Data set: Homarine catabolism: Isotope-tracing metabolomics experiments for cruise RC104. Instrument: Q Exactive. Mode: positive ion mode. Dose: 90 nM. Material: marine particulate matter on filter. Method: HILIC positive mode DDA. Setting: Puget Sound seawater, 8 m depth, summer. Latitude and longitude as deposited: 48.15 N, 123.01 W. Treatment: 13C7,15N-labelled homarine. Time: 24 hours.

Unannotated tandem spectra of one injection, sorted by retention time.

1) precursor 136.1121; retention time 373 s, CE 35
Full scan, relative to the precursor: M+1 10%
136.1121 100
121.0888 2

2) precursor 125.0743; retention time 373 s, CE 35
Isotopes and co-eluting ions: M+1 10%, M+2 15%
125.0748 27
102.0587 100
84.0482 4

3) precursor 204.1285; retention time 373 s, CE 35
146.0756 100
59.0612 8

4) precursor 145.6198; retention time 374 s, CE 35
131.0567 41
102.0587 100
101.0828 66

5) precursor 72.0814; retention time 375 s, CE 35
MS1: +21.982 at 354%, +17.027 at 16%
72.0816 100
70.0659 1
57.0581 8
56.0503 1
55.0551 25

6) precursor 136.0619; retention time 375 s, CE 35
136.0620 100
121.0890 6

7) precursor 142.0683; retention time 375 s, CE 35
142.0685 100
128.0466 11
127.0434 10
100.0520 11
99.0550 5
99.0487 27
98.0728 20
98.0453 10
97.0694 15

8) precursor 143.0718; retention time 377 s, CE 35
143.0716 100
129.0499 4
128.0528 3
128.0465 7
101.0552 3
100.0579 4
100.0520 17
99.0760 7
99.0549 4
99.0487 8
98.0788 4
98.0727 10

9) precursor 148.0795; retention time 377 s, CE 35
148.0797 100
133.0609 2
131.0567 2
130.0289 1
102.0586 7
101.0827 6

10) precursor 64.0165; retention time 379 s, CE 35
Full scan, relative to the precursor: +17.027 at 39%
60.5606 77
60.5553 100
60.4366 81
59.1257 74
58.3711 69
54.1339 91
54.1291 70
52.5462 64

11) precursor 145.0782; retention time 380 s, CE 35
145.0785 100
131.0567 1
130.0596 2
130.0533 4
102.0588 5
101.0827 2
101.0616 7
101.0555 9
100.0857 4
100.0795 8

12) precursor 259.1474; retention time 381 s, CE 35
239.1236 34
231.1742 86
217.1587 100
203.1798 43
199.1476 45
189.1637 39
185.1315 37
180.2319 33
173.1321 57
165.9976 31
161.1328 33
158.9885 39
114.0916 99
57.9150 32
